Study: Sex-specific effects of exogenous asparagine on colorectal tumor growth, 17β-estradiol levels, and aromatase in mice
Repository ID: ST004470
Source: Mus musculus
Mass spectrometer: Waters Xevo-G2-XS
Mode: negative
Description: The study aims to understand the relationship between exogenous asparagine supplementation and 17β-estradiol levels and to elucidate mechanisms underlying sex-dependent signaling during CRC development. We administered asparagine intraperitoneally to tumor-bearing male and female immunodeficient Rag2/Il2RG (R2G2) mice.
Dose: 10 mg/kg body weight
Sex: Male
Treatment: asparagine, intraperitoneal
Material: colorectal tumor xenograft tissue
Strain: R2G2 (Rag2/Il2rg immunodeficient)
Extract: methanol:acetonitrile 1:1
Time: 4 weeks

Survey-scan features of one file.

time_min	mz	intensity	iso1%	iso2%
4.37	284.081	1.7e3	-	-
4.37	161.007	1.2e3	-	-
4.38	215.073	9.4e2	-	-
4.38	257.058	1.0e3	-	-
4.39	192.021	8.8e2	-	-
4.41	217.002	3.2e3	-	-
4.41	187.008	8.7e2	-	-
4.41	278.084	1.0e3	20	-
4.43	281.244	1.3e3	-	-
4.43	1167.699	9.4e2	76	37
4.43	278.087	1.0e3	19	-
4.46	216.999	3.7e3	-	-
4.46	305.015	9.5e2	-	-
4.47	278.084	9.6e2	-	-
4.48	139.024	1.9e3	-	-
4.49	182.030	4.8e3	8	-
4.49	281.244	1.1e3	-	-
4.49	337.122	1.5e3	26	-
4.49	116.034	1.2e3	-	-
4.49	195.043	1.2e3	-	-
4.50	217.002	3.4e3	-	-
4.50	144.028	9.3e2	-	-
4.51	201.023	3.9e3	-	-
4.51	216.999	3.4e3	-	-
4.52	341.082	1.3e3	23	-
4.53	255.232	1.6e3	-	-
4.53	278.087	1.2e3	-	-
4.54	148.042	1.7e3	-	-
4.54	369.133	1.5e3	-	-
4.54	282.086	1.0e3	-	-
4.56	202.985	1.4e3	-	-
4.56	282.083	8.9e2	-	-
4.59	137.033	2.0e3	-	-
4.59	309.110	1.8e3	18	11
4.61	147.028	1.7e3	-	-
4.61	181.070	1.3e3	-	-
4.61	179.054	9.7e2	-	-
4.61	211.000	2.1e3	-	-
4.61	281.247	1.0e3	-	-
4.62	255.229	1.5e3	-	-
4.62	163.023	9.6e2	-	-
4.62	464.107	2.2e3	-	-
4.62	242.048	9.3e2	-	-
4.63	304.070	3.2e3	12	-
4.63	271.003	2.5e3	-	-
4.63	396.003	1.4e3	-	-
4.64	411.985	1.2e3	-	-
4.64	345.094	1.1e3	-	-
4.66	255.232	1.2e3	-	-
4.66	251.017	1.0e3	-	-
4.67	106.979	1.8e3	-	-
4.68	624.064	9.1e3	16	25
4.68	874.094	7.8e3	33	35
4.68	999.108	4.9e3	44	48
4.68	1124.122	3.2e3	59	55
4.68	1061.613	1.3e3	65	-
4.68	374.035	7.8e3	11	16
4.68	79.956	7.2e3	-	-
4.68	936.598	1.2e3	57	-
4.68	1186.634	9.9e2	81	-
4.69	1186.623	9.8e2	82	-
4.69	250.022	1.4e3	-	-
4.73	281.247	8.7e2	-	-
4.76	104.033	1.0e3	-	-
4.76	876.081	9.3e2	-	-
4.76	116.034	7.2e3	-	-
4.77	216.999	2.0e3	-	-
4.77	326.106	1.4e3	-	-
4.79	116.069	5.6e3	-	-
4.80	255.229	1.4e3	-	-
4.81	180.065	7.1e3	14	-
4.81	411.982	1.1e3	-	-
4.81	281.247	9.9e2	-	-
4.81	215.127	8.9e2	-	-
4.81	248.971	3.4e3	-	-
4.81	271.003	2.1e3	-	-
4.81	521.032	8.9e2	-	-
4.82	308.098	4.1e3	-	-
4.83	304.068	3.4e3	15	-
4.83	191.017	1.2e3	-	-
4.83	286.976	2.7e3	-	-
4.83	199.037	1.8e3	-	-
4.84	105.017	1.8e3	-	-
4.84	217.002	2.0e3	-	-
4.86	216.999	2.1e3	-	-
4.87	219.098	3.4e3	-	-
4.87	331.232	1.6e3	-	-
4.87	181.070	1.5e3	-	-
4.87	179.054	1.4e3	-	-
4.88	345.248	1.4e3	-	-
4.89	267.074	1.2e3	-	-
4.90	198.016	3.8e3	-	-
4.90	393.968	1.7e3	-	-
4.90	463.950	9.4e2	-	-
4.91	207.967	9.5e2	-	-
4.91	674.790	2.0e3	18	31
4.91	310.008	1.7e3	-	-
4.91	491.948	1.5e3	-	-
4.91	424.884	1.4e3	-	-
4.91	926.785	1.2e3	-	-
